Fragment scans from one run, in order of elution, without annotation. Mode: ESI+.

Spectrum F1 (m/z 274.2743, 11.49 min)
{274.276, 999}; {88.071, 160}; {106.081, 51}; {100.068, 46}; {256.263, 46}; {101.076, 40}; {254.253, 34}; {121.057, 29}; {154.073, 20}

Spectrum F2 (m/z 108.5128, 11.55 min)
{96.003, 999}; {86.998, 388}; {105.009, 206}; {95.011, 186}; {77.994, 132}; {85.995, 128}; {95.974, 124}; {89.932, 83}; {96.117, 74}; {97.959, 70}

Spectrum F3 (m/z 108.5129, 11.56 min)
{86.999, 999}; {96.004, 719}; {105.009, 341}; {86.002, 316}; {95.009, 129}; {84.995, 111}; {99.942, 101}

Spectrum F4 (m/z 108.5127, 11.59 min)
{86.999, 999}; {96.003, 923}; {85.999, 367}; {77.991, 356}; {91.129, 200}

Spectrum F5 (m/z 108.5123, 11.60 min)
{96.002, 999}; {86.994, 514}; {85.997, 212}; {95.003, 212}; {87.049, 123}

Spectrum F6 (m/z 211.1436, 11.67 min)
{211.147, 999}; {99.057, 203}; {86.090, 182}; {98.053, 128}; {183.148, 109}; {184.117, 75}; {194.104, 65}; {155.156, 61}; {154.073, 58}; {128.084, 44}

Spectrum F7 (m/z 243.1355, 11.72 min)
{243.135, 999}; {122.062, 116}; {155.074, 105}; {130.084, 96}; {120.077, 81}; {154.074, 61}; {238.120, 52}

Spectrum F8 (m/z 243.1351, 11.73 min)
{243.135, 999}; {110.092, 87}; {225.012, 75}; {199.084, 69}; {142.945, 66}; {158.949, 66}; {120.081, 63}; {218.984, 63}; {228.089, 51}; {167.959, 48}

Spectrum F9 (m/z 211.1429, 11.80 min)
{211.146, 999}; {86.090, 150}; {114.086, 125}; {98.056, 117}; {154.070, 89}; {170.191, 89}; {127.064, 86}; {183.142, 86}; {171.979, 78}; {153.060, 67}

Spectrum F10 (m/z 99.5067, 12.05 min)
{97.001, 999}; {87.997, 693}; {87.001, 288}; {92.994, 196}; {88.996, 165}; {96.002, 123}

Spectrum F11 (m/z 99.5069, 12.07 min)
{97.004, 999}; {99.505, 288}; {87.994, 137}; {97.501, 93}; {90.503, 82}

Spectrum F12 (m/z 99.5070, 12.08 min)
{97.005, 999}; {88.001, 124}; {96.003, 106}; {88.085, 99}; {98.004, 92}; {97.073, 81}

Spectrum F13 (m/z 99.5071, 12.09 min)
{97.004, 999}; {87.998, 524}; {92.942, 96}; {83.984, 67}; {86.998, 64}; {79.990, 62}; {98.000, 52}

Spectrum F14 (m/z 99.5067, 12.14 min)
{97.004, 999}; {95.999, 284}; {86.998, 188}; {87.999, 164}; {98.000, 102}; {90.942, 58}; {74.924, 55}; {88.017, 53}

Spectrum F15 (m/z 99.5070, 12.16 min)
{97.003, 999}; {86.998, 588}; {96.004, 469}; {87.999, 137}; {74.930, 86}; {78.991, 84}; {92.940, 74}; {92.992, 67}; {94.937, 53}; {77.992, 49}

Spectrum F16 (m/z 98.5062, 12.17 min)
{96.002, 999}; {86.998, 684}; {97.001, 182}; {87.993, 97}

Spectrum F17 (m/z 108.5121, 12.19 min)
{96.003, 999}; {86.998, 785}; {95.003, 210}; {98.006, 123}; {106.012, 119}; {85.990, 115}

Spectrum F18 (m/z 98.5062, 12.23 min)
{86.998, 999}; {96.003, 823}; {97.004, 101}; {88.018, 79}; {77.993, 67}; {90.942, 66}; {86.965, 48}

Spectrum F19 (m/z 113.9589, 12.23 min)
{113.959, 999}; {90.941, 906}; {108.951, 506}; {89.995, 223}; {91.940, 135}; {102.005, 135}; {108.007, 131}; {90.013, 118}; {100.939, 93}; {94.907, 89}

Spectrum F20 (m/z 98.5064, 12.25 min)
{96.003, 999}; {86.998, 728}; {77.991, 116}; {87.104, 70}; {95.004, 63}; {87.090, 55}; {76.995, 49}; {86.001, 49}; {88.016, 47}; {90.937, 44}

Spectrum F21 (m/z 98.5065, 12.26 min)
{96.004, 999}; {86.998, 903}; {85.999, 179}; {95.008, 134}; {88.001, 72}; {90.944, 62}

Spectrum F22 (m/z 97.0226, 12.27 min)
{86.997, 999}; {95.006, 269}; {86.000, 231}; {94.003, 150}; {87.116, 127}; {87.061, 77}

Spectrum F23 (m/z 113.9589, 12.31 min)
{90.942, 999}; {113.959, 456}; {108.954, 210}; {100.936, 115}; {108.007, 92}; {101.998, 80}; {101.942, 52}; {74.929, 43}; {90.914, 40}

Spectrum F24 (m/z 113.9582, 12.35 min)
{90.942, 999}; {113.958, 651}; {108.952, 583}; {90.998, 89}; {102.006, 80}; {100.937, 74}; {99.019, 71}

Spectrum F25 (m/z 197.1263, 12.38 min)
{197.127, 999}; {100.071, 176}; {169.128, 114}; {74.924, 103}; {153.074, 94}; {166.017, 91}; {178.999, 79}; {128.000, 67}; {155.075, 67}; {112.104, 62}

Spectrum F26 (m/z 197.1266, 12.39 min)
{197.127, 999}; {98.055, 134}; {170.935, 96}; {183.003, 92}; {191.986, 73}; {163.132, 71}; {174.968, 66}; {178.047, 66}; {150.076, 63}; {156.078, 63}

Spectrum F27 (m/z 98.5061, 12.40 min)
{86.998, 999}; {96.002, 976}; {97.005, 114}

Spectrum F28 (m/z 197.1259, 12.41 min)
{197.127, 999}; {124.103, 296}; {98.054, 179}; {192.003, 110}; {140.949, 107}; {100.069, 100}; {132.028, 93}; {177.050, 86}; {186.048, 83}; {74.924, 79}

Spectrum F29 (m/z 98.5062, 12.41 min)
{96.003, 999}; {86.998, 851}; {85.993, 153}; {90.940, 139}; {95.025, 134}; {88.946, 100}

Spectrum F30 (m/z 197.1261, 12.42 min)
{197.127, 999}; {154.070, 142}; {125.112, 99}; {169.132, 82}; {101.076, 68}; {120.946, 66}; {115.940, 55}; {161.040, 55}; {190.948, 55}; {186.952, 51}

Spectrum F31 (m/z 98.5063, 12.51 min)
{96.002, 999}; {86.997, 705}; {90.941, 277}; {78.031, 152}; {88.014, 54}

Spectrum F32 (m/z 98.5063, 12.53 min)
{96.005, 999}; {86.997, 223}; {79.008, 97}; {95.006, 79}

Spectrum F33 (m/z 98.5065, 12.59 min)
{96.003, 999}; {86.996, 267}; {87.998, 138}; {90.952, 134}; {81.059, 116}; {95.003, 112}

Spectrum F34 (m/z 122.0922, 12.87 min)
{105.067, 999}; {122.091, 546}; {107.014, 128}; {88.016, 114}; {119.009, 93}; {97.023, 86}; {99.001, 82}; {95.039, 57}; {113.958, 57}

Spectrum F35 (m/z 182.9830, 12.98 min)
{159.967, 999}; {90.943, 183}; {113.956, 168}; {86.090, 151}; {112.057, 128}; {177.975, 123}; {154.138, 108}; {159.030, 103}; {141.956, 94}; {153.140, 94}

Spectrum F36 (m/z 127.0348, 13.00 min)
{127.034, 999}; {84.954, 324}; {102.968, 242}; {109.024, 134}; {124.945, 116}; {102.942, 93}

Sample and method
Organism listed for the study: Homo sapiens
Acquired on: maXis
Study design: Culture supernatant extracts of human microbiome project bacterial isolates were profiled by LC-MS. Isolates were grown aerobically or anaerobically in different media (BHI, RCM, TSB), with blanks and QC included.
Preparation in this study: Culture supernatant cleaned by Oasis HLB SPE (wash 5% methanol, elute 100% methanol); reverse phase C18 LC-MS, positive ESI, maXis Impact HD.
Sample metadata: setting: aerobic; medium: tryptic soy broth; method: C18 reverse phase, positive ESI, maXis Impact HD; material: culture supernatant; extract: SPE, 100% methanol elution; strain: Microbacterium sp. F0373
Project: HMP cultures full set
Accession: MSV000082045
